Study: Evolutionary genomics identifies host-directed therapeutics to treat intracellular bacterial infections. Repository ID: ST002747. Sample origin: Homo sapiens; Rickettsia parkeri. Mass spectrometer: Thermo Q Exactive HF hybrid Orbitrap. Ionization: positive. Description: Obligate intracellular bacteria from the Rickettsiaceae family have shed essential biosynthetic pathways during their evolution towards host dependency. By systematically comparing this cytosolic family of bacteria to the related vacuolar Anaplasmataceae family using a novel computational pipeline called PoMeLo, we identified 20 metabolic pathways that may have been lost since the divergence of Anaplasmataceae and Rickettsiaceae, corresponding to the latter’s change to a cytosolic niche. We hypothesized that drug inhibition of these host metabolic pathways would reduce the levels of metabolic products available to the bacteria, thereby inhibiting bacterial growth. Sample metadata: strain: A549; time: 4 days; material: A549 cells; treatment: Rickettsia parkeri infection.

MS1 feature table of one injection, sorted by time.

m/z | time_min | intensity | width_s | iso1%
1452.066 | 10.33 | 2.8e6 | 7 | 25
237.196 | 10.33 | 1.3e6 | 8 | 36
1052.853 | 10.33 | 1.1e6 | 11 | 70
944.720 | 10.33 | 7.6e5 | 7 | -
1432.026 | 10.34 | 2.1e6 | 8 | 96
1004.864 | 10.34 | 1.8e6 | 7 | 57
301.799 | 10.34 | 1.5e6 | 3 | -
237.203 | 10.34 | 1.2e6 | 6 | -
969.732 | 10.34 | 1.0e6 | 6 | -
953.758 | 10.35 | 4.2e6 | 8 | 65
666.687 | 10.35 | 9.7e5 | 19 | -
237.454 | 10.35 | 8.8e5 | 8 | -
956.807 | 10.35 | 7.4e6 | 5 | 73
878.760 | 10.35 | 6.4e6 | 7 | 74
963.817 | 10.35 | 3.4e6 | 16 | 71
1480.020 | 10.35 | 3.3e6 | 9 | 102
779.732 | 10.35 | 1.6e6 | 8 | -
989.829 | 10.35 | 1.5e6 | 6 | 95
237.447 | 10.35 | 8.3e5 | 10 | -
1458.042 | 10.36 | 4.8e6 | 7 | 81
839.710 | 10.36 | 1.9e6 | 7 | 52
1058.911 | 10.36 | 1.0e6 | 9 | 93
804.744 | 10.37 | 3.4e6 | 12 | 46
1482.030 | 10.37 | 2.0e6 | 7 | 34
873.674 | 10.38 | 9.7e5 | 7 | -
872.690 | 10.38 | 8.1e5 | 3 | -
928.830 | 10.39 | 5.4e6 | 17 | 56
905.779 | 10.39 | 2.6e6 | 10 | -
893.700 | 10.39 | 1.6e6 | 7 | -
1044.896 | 10.39 | 1.0e6 | 14 | 97
985.890 | 10.39 | 9.4e5 | 8 | -
955.851 | 10.40 | 2.2e6 | 11 | -
979.773 | 10.40 | 8.5e5 | 9 | 73
930.792 | 10.40 | 3.3e6 | 6 | 79
480.280 | 10.40 | 8.4e5 | 7 | -
1501.085 | 10.41 | 2.3e6 | 7 | 93
939.858 | 10.43 | 8.5e5 | 4 | -
936.800 | 10.43 | 7.6e6 | 16 | 67
765.578 | 10.43 | 3.5e6 | 177 | -
865.726 | 10.43 | 2.4e6 | 8 | 57
224.699 | 10.43 | 1.7e6 | 11 | 27
224.692 | 10.43 | 1.6e6 | 11 | -
1463.069 | 10.43 | 1.4e6 | 5 | -
1503.096 | 10.43 | 1.4e6 | 7 | 33
509.493 | 10.44 | 1.2e6 | 5 | 32
664.587 | 10.44 | 9.5e5 | 7 | -
1008.895 | 10.45 | 7.1e6 | 8 | 66
859.716 | 10.45 | 2.3e6 | 4 | -
938.857 | 10.45 | 1.5e6 | 4 | -
941.833 | 10.45 | 1.3e6 | 9 | -
994.880 | 10.46 | 6.8e6 | 9 | 67
929.757 | 10.46 | 6.3e6 | 6 | 63
954.846 | 10.46 | 3.7e6 | 10 | -
919.715 | 10.46 | 1.6e6 | 8 | 74
828.746 | 10.46 | 1.4e6 | 5 | -
1028.853 | 10.46 | 1.3e6 | 10 | 54
990.887 | 10.46 | 1.1e6 | 5 | 72
224.950 | 10.46 | 1.1e6 | 10 | -
945.730 | 10.46 | 1.0e6 | 5 | -
231.203 | 10.46 | 9.2e5 | 9 | -
901.708 | 10.46 | 8.3e5 | 5 | -
535.509 | 10.46 | 3.2e6 | 7 | 38
742.650 | 10.46 | 2.4e6 | 3 | 44
891.742 | 10.46 | 1.4e6 | 6 | 49
921.805 | 10.46 | 9.5e5 | 5 | -
561.524 | 10.46 | 8.4e5 | 7 | -
964.870 | 10.47 | 3.7e6 | 5 | 71
609.524 | 10.47 | 1.5e6 | 4 | -
716.634 | 10.47 | 1.4e6 | 3 | 43
988.832 | 10.47 | 9.8e5 | 10 | -
1464.070 | 10.47 | 9.0e5 | 6 | 51
1000.833 | 10.48 | 7.5e6 | 10 | 78
885.731 | 10.48 | 4.9e6 | 4 | 63
962.816 | 10.48 | 3.7e6 | 15 | -
1021.898 | 10.48 | 2.3e6 | 21 | -
570.547 | 10.48 | 1.6e6 | 5 | -
857.829 | 10.48 | 1.4e6 | 6 | 70
231.196 | 10.48 | 1.3e6 | 7 | -
224.943 | 10.48 | 1.1e6 | 13 | -
369.352 | 10.48 | 6.6e6 | 5 | 29
982.822 | 10.48 | 3.7e6 | 5 | 72
911.745 | 10.48 | 1.7e6 | 6 | 58
1263.171 | 10.48 | 1.5e6 | 5 | 115
1237.156 | 10.48 | 9.5e5 | 3 | 80
801.693 | 10.49 | 1.5e6 | 4 | -
885.859 | 10.49 | 1.4e6 | 4 | -
482.405 | 10.49 | 9.1e5 | 35 | -
518.493 | 10.49 | 8.3e5 | 2 | -
913.891 | 10.50 | 5.0e6 | 5 | 57
792.744 | 10.50 | 8.0e5 | 6 | -
909.805 | 10.51 | 1.9e6 | 7 | -
899.873 | 10.51 | 6.4e6 | 6 | 60
348.202 | 10.51 | 4.5e6 | 48 | -
956.806 | 10.51 | 3.8e6 | 5 | 65
894.791 | 10.51 | 9.8e5 | 8 | -
597.488 | 10.51 | 8.0e5 | 3 | -
848.847 | 10.52 | 6.2e6 | 7 | 58
866.816 | 10.52 | 4.0e6 | 5 | 72
828.790 | 10.52 | 3.9e6 | 5 | -
551.503 | 10.52 | 3.5e6 | 9 | -
848.894 | 10.52 | 2.4e6 | 5 | 52
934.816 | 10.52 | 1.8e6 | 3 | -
1027.851 | 10.52 | 1.8e6 | 17 | -
843.685 | 10.52 | 1.0e6 | 7 | -
823.175 | 10.52 | 1.0e6 | 6 | -
1489.083 | 10.52 | 9.5e5 | 4 | 98
822.316 | 10.52 | 8.9e5 | 5 | -
526.432 | 10.52 | 7.7e5 | 6 | -
523.472 | 10.53 | 5.4e6 | 5 | 40
865.797 | 10.53 | 2.3e6 | 6 | -
879.818 | 10.53 | 4.4e6 | 8 | -
341.243 | 10.53 | 1.2e6 | 12 | -
304.175 | 10.53 | 1.2e6 | 7 | -
822.329 | 10.53 | 1.1e6 | 3 | -
229.959 | 10.53 | 9.1e5 | 6 | -
579.527 | 10.53 | 8.8e5 | 7 | -
849.209 | 10.54 | 2.3e6 | 4 | -
242.121 | 10.54 | 1.2e6 | 15 | -
922.862 | 10.54 | 1.1e6 | 5 | -
935.876 | 10.55 | 3.7e6 | 8 | -
869.699 | 10.55 | 2.6e6 | 6 | -
848.318 | 10.55 | 2.4e6 | 9 | 92
638.572 | 10.55 | 1.2e6 | 2 | -
577.519 | 10.56 | 9.7e6 | 10 | -
301.792 | 10.56 | 6.5e6 | 11 | -
855.729 | 10.56 | 2.9e6 | 8 | -
552.507 | 10.56 | 1.7e6 | 10 | -
438.379 | 10.56 | 1.0e6 | 18 | -
233.212 | 10.56 | 7.8e5 | 5 | -
878.806 | 10.56 | 1.0e7 | 12 | -
576.507 | 10.56 | 5.8e6 | 9 | -
301.787 | 10.56 | 3.6e6 | 8 | -
875.238 | 10.56 | 1.6e6 | 8 | -
258.098 | 10.56 | 1.1e6 | 5 | -
891.811 | 10.57 | 4.6e6 | 8 | -
1020.896 | 10.57 | 2.7e6 | 14 | -
876.251 | 10.57 | 1.7e6 | 7 | -
850.216 | 10.57 | 1.4e6 | 6 | -
1052.866 | 10.57 | 1.2e6 | 3 | -
849.199 | 10.58 | 1.8e6 | 6 | 149
873.298 | 10.58 | 1.6e6 | 10 | -
849.314 | 10.58 | 1.5e6 | 6 | -
228.105 | 10.58 | 1.3e6 | 12 | -
301.797 | 10.58 | 5.0e6 | 9 | -
847.348 | 10.58 | 1.5e6 | 7 | -
870.704 | 10.58 | 1.3e6 | 8 | -
224.176 | 10.58 | 8.8e5 | 3 | -
931.851 | 10.59 | 8.1e6 | 12 | -
1026.847 | 10.59 | 2.8e6 | 15 | -
850.174 | 10.59 | 2.1e6 | 8 | 54
1022.903 | 10.59 | 1.3e6 | 3 | -
229.709 | 10.59 | 1.2e6 | 7 | -
604.539 | 10.60 | 2.9e6 | 11 | -
874.311 | 10.60 | 2.7e6 | 7 | 65
1046.912 | 10.60 | 1.3e6 | 17 | -
339.290 | 10.60 | 1.3e6 | 16 | -
229.714 | 10.60 | 9.8e5 | 6 | -
921.858 | 10.60 | 4.4e6 | 10 | -
881.745 | 10.60 | 2.4e6 | 7 | -
805.749 | 10.60 | 1.3e6 | 7 | -
681.484 | 10.60 | 8.8e5 | 11 | -
236.212 | 10.61 | 1.1e6 | 5 | -
895.715 | 10.62 | 2.4e6 | 10 | 75
300.145 | 10.62 | 1.8e6 | 10 | -
304.175 | 10.62 | 1.1e6 | 5 | -
956.861 | 10.63 | 4.9e6 | 17 | -
578.523 | 10.63 | 3.9e6 | 11 | 28
831.762 | 10.63 | 1.8e6 | 11 | -
480.280 | 10.63 | 7.7e5 | 3 | -
603.535 | 10.63 | 6.5e6 | 10 | -
1452.073 | 10.63 | 1.8e6 | 7 | -
961.891 | 10.64 | 3.5e6 | 9 | -
868.777 | 10.64 | 2.0e6 | 5 | 69
354.285 | 10.65 | 3.7e6 | 109 | -
601.520 | 10.65 | 3.1e6 | 7 | 50
236.218 | 10.65 | 9.5e5 | 5 | -
952.875 | 10.65 | 9.1e5 | 3 | -
870.703 | 10.65 | 7.7e5 | 3 | -
982.823 | 10.66 | 5.1e6 | 4 | 53
885.802 | 10.66 | 9.1e5 | 6 | -
225.203 | 10.66 | 2.8e6 | 14 | -
610.540 | 10.66 | 1.1e6 | 18 | -
224.176 | 10.66 | 9.7e5 | 8 | -
225.196 | 10.67 | 3.6e6 | 14 | -
830.760 | 10.67 | 2.7e6 | 23 | -
225.454 | 10.67 | 1.8e6 | 14 | -
1451.066 | 10.67 | 1.4e6 | 6 | -
754.729 | 10.67 | 1.4e6 | 5 | 60
1504.100 | 10.67 | 9.2e5 | 6 | -
938.816 | 10.68 | 7.9e6 | 14 | -
894.792 | 10.68 | 3.9e6 | 6 | 69
629.550 | 10.68 | 8.1e5 | 3 | -
978.891 | 10.68 | 8.0e5 | 7 | -
965.835 | 10.68 | 3.1e6 | 12 | -
810.756 | 10.68 | 2.3e6 | 9 | -
1477.083 | 10.68 | 1.5e6 | 6 | 94
920.806 | 10.69 | 1.7e6 | 9 | -
865.841 | 10.69 | 7.8e5 | 7 | -
958.822 | 10.70 | 6.6e6 | 6 | 74
939.821 | 10.70 | 5.9e6 | 13 | -
900.300 | 10.70 | 8.8e5 | 6 | -
662.572 | 10.70 | 8.3e5 | 14 | -
850.822 | 10.71 | 1.6e6 | 7 | -
1047.914 | 10.71 | 1.1e6 | 7 | -
1003.852 | 10.71 | 6.7e6 | 14 | -
955.775 | 10.71 | 3.0e6 | 5 | -
225.447 | 10.71 | 2.2e6 | 15 | -
921.730 | 10.71 | 1.9e6 | 11 | -
841.726 | 10.71 | 1.3e6 | 8 | 51
666.687 | 10.71 | 1.3e6 | 6 | -
563.504 | 10.71 | 1.2e6 | 6 | 56
547.472 | 10.71 | 1.1e6 | 20 | -
752.565 | 10.71 | 9.5e5 | 17 | -
507.478 | 10.71 | 9.2e5 | 5 | -
932.807 | 10.72 | 8.2e6 | 7 | 74
964.831 | 10.72 | 4.6e6 | 12 | -
1034.912 | 10.72 | 2.8e6 | 7 | 87
509.493 | 10.72 | 2.0e6 | 6 | -
981.790 | 10.72 | 1.2e6 | 12 | -
424.363 | 10.72 | 8.7e5 | 17 | -
864.838 | 10.73 | 1.4e6 | 7 | -
851.825 | 10.73 | 1.0e6 | 7 | -
1503.099 | 10.73 | 9.5e5 | 6 | -
880.782 | 10.73 | 8.5e6 | 6 | 72
1060.927 | 10.73 | 1.4e6 | 10 | -
638.572 | 10.73 | 1.3e6 | 16 | -
369.352 | 10.73 | 9.4e5 | 8 | -
1002.848 | 10.74 | 8.2e6 | 14 | -
808.767 | 10.74 | 5.1e6 | 9 | 26
966.839 | 10.74 | 1.8e6 | 15 | -
956.775 | 10.74 | 1.8e6 | 5 | -
811.758 | 10.74 | 1.3e6 | 9 | -
865.798 | 10.75 | 4.2e6 | 7 | -
867.742 | 10.75 | 3.3e6 | 7 | -
991.849 | 10.75 | 1.9e6 | 11 | 68
649.520 | 10.75 | 1.1e6 | 4 | -
890.855 | 10.76 | 2.7e6 | 9 | 71
1061.930 | 10.76 | 1.1e6 | 8 | -
589.520 | 10.76 | 9.9e5 | 5 | -
478.389 | 10.76 | 8.9e5 | 12 | -
876.837 | 10.76 | 3.2e6 | 7 | 72
902.850 | 10.76 | 2.3e6 | 7 | -
911.746 | 10.76 | 9.9e5 | 4 | 66
510.497 | 10.76 | 8.7e5 | 5 | -
1028.864 | 10.77 | 4.1e6 | 13 | 80
561.524 | 10.77 | 3.8e6 | 10 | 48
789.734 | 10.77 | 1.2e6 | 9 | -
838.734 | 10.77 | 9.2e5 | 9 | -
535.509 | 10.78 | 6.5e6 | 8 | 45
990.845 | 10.78 | 1.8e6 | 13 | -
231.707 | 10.78 | 1.3e6 | 13 | 36
1011.857 | 10.78 | 1.3e6 | 7 | -
947.745 | 10.78 | 1.3e6 | 10 | -
993.857 | 10.78 | 1.1e6 | 7 | -
766.582 | 10.78 | 1.0e6 | 16 | -
231.958 | 10.78 | 9.6e5 | 9 | -
927.712 | 10.78 | 7.9e5 | 6 | -
866.801 | 10.78 | 7.8e5 | 7 | -
984.838 | 10.79 | 3.5e6 | 5 | 81
982.878 | 10.79 | 3.0e6 | 12 | 79
967.842 | 10.79 | 2.0e6 | 10 | -
903.857 | 10.79 | 1.7e6 | 6 | -
868.742 | 10.79 | 1.7e6 | 7 | -
811.715 | 10.79 | 1.7e6 | 10 | 69
922.734 | 10.79 | 1.1e6 | 10 | -
871.793 | 10.79 | 7.7e5 | 9 | -
893.756 | 10.79 | 3.1e6 | 7 | 53
231.700 | 10.79 | 2.0e6 | 11 | 28
815.749 | 10.79 | 9.1e5 | 8 | -
931.773 | 10.80 | 7.7e6 | 10 | -
916.872 | 10.80 | 2.1e6 | 10 | 67
837.732 | 10.80 | 1.7e6 | 9 | -
231.951 | 10.80 | 1.3e6 | 10 | -
969.861 | 10.80 | 9.2e5 | 11 | -
906.756 | 10.81 | 3.9e6 | 6 | -
948.749 | 10.81 | 9.8e5 | 9 | -
946.824 | 10.81 | 9.3e5 | 6 | 78
587.541 | 10.81 | 8.3e5 | 10 | -
502.293 | 10.81 | 8.0e5 | 7 | -
1022.911 | 10.82 | 4.9e6 | 10 | 84
1012.918 | 10.82 | 3.6e6 | 11 | 28
638.656 | 10.82 | 1.2e6 | 19 | -
870.791 | 10.82 | 1.1e6 | 14 | -
844.776 | 10.82 | 9.2e5 | 5 | -
1031.872 | 10.82 | 8.7e5 | 11 | -
932.771 | 10.83 | 4.3e6 | 7 | -
897.810 | 10.83 | 1.4e6 | 6 | -
1056.884 | 10.83 | 1.1e6 | 10 | -
613.559 | 10.83 | 7.7e5 | 11 | -
1036.926 | 10.84 | 5.2e6 | 9 | 77
957.788 | 10.84 | 4.0e6 | 9 | 64
770.681 | 10.84 | 1.2e6 | 5 | 54
903.722 | 10.84 | 7.8e5 | 6 | 67
1475.066 | 10.84 | 7.7e5 | 6 | -
1019.920 | 10.84 | 1.4e6 | 4 | -
640.587 | 10.84 | 9.5e5 | 16 | -
526.432 | 10.84 | 7.6e5 | 14 | -
949.834 | 10.85 | 1.5e6 | 7 | -
924.832 | 10.85 | 9.4e5 | 4 | 52
913.762 | 10.86 | 9.0e6 | 4 | 64
992.901 | 10.86 | 8.4e6 | 4 | 67
887.747 | 10.86 | 6.2e6 | 4 | 75
966.887 | 10.86 | 6.0e6 | 5 | 84
939.775 | 10.86 | 1.8e6 | 4 | 65
964.873 | 10.86 | 1.5e6 | 3 | 69
938.853 | 10.86 | 1.5e6 | 3 | -
238.204 | 10.86 | 9.2e5 | 10 | -
589.556 | 10.86 | 8.2e5 | 7 | -
863.747 | 10.86 | 7.7e5 | 2 | -
563.540 | 10.87 | 5.8e6 | 6 | 44
537.523 | 10.87 | 4.6e6 | 4 | 42
1048.927 | 10.87 | 2.7e6 | 7 | 74
609.524 | 10.87 | 2.4e6 | 4 | -
1062.941 | 10.87 | 2.3e6 | 6 | 103
983.802 | 10.87 | 1.8e6 | 6 | 57
1054.878 | 10.87 | 1.8e6 | 11 | 78
1018.919 | 10.87 | 1.6e6 | 4 | -
227.197 | 10.87 | 1.4e6 | 5 | 30
962.847 | 10.87 | 1.2e6 | 8 | 55
891.775 | 10.87 | 1.1e6 | 3 | 68
220.694 | 10.87 | 1.1e6 | 5 | -
865.760 | 10.87 | 1.1e6 | 5 | -
919.772 | 10.87 | 1.0e6 | 7 | -
227.448 | 10.87 | 9.5e5 | 6 | -
227.204 | 10.87 | 9.5e5 | 6 | -
1025.926 | 10.87 | 7.7e5 | 7 | -
1012.858 | 10.87 | 1.0e6 | 5 | -
866.768 | 10.87 | 1.0e6 | 3 | -
856.780 | 10.89 | 6.7e6 | 6 | 69
599.503 | 10.89 | 1.2e6 | 4 | -
1050.935 | 10.89 | 8.5e5 | 7 | -
942.887 | 10.89 | 8.5e5 | 5 | -
459.354 | 10.89 | 2.4e6 | 13 | -
664.587 | 10.89 | 9.3e5 | 17 | 62
480.280 | 10.89 | 7.8e5 | 3 | -
908.856 | 10.90 | 2.6e6 | 8 | 53
301.798 | 10.90 | 2.5e6 | 3 | -
895.851 | 10.90 | 1.5e6 | 5 | -
794.759 | 10.90 | 1.4e6 | 6 | -
937.890 | 10.91 | 2.0e6 | 6 | -
625.519 | 10.91 | 1.1e6 | 4 | -
855.741 | 10.92 | 7.9e6 | 7 | -
236.722 | 10.92 | 9.9e5 | 6 | -
551.503 | 10.92 | 6.6e6 | 6 | -
854.797 | 10.92 | 3.7e6 | 6 | -
876.328 | 10.92 | 3.3e6 | 6 | -
894.850 | 10.92 | 3.1e6 | 5 | -
921.813 | 10.92 | 1.1e6 | 4 | -
893.827 | 10.93 | 2.9e6 | 6 | -
877.287 | 10.93 | 2.5e6 | 8 | -
897.732 | 10.93 | 2.2e6 | 8 | -
851.863 | 10.93 | 1.4e6 | 3 | -
933.868 | 10.94 | 1.0e7 | 8 | -
578.522 | 10.94 | 9.9e6 | 6 | -
878.281 | 10.94 | 3.1e6 | 3 | 63
875.306 | 10.94 | 2.5e6 | 5 | -
876.348 | 10.94 | 2.0e6 | 4 | -
850.352 | 10.94 | 1.5e6 | 5 | -
301.793 | 10.94 | 7.4e6 | 4 | -
902.899 | 10.94 | 4.4e6 | 6 | -
552.507 | 10.94 | 2.7e6 | 6 | -
877.331 | 10.94 | 1.9e6 | 6 | -
850.330 | 10.94 | 1.3e6 | 6 | -
355.288 | 10.94 | 7.9e5 | 4 | -
820.776 | 10.95 | 2.3e6 | 11 | 67
228.105 | 10.95 | 1.9e6 | 9 | -
902.319 | 10.95 | 1.8e6 | 4 | -
884.144 | 10.95 | 9.7e5 | 3 | -
225.707 | 10.96 | 5.8e6 | 9 | -
856.742 | 10.96 | 4.4e6 | 8 | -
242.121 | 10.96 | 1.7e6 | 7 | -
605.549 | 10.96 | 2.4e6 | 9 | -
537.536 | 10.96 | 2.2e6 | 5 | -
579.529 | 10.96 | 2.0e6 | 9 | -
236.716 | 10.96 | 1.2e6 | 6 | -
901.259 | 10.97 | 1.4e6 | 6 | -
225.700 | 10.98 | 7.4e6 | 9 | 23
225.951 | 10.98 | 4.8e6 | 9 | -
904.359 | 10.98 | 2.5e6 | 6 | -
902.335 | 10.98 | 2.1e6 | 9 | -
300.145 | 10.98 | 1.9e6 | 8 | -
1334.328 | 10.98 | 1.7e6 | 3 | -
882.754 | 10.99 | 8.4e6 | 7 | 29
963.903 | 10.99 | 4.0e6 | 9 | -
225.958 | 10.99 | 3.7e6 | 8 | -
903.303 | 10.99 | 2.8e6 | 4 | 49
898.735 | 10.99 | 1.8e6 | 7 | -
1333.323 | 10.99 | 1.3e6 | 4 | -
857.748 | 10.99 | 1.2e6 | 4 | -
301.786 | 10.99 | 3.3e6 | 4 | -
668.635 | 10.99 | 3.1e6 | 4 | 53
903.333 | 10.99 | 2.5e6 | 5 | -
226.208 | 10.99 | 1.2e6 | 6 | -
950.893 | 10.99 | 1.2e6 | 9 | -
631.566 | 10.99 | 1.2e6 | 8 | -
258.098 | 10.99 | 1.1e6 | 9 | -
1022.912 | 10.99 | 9.8e5 | 5 | -
349.205 | 10.99 | 9.3e5 | 6 | -
1326.276 | 11.00 | 6.6e6 | 4 | 104
1319.236 | 11.00 | 6.5e6 | 4 | 122
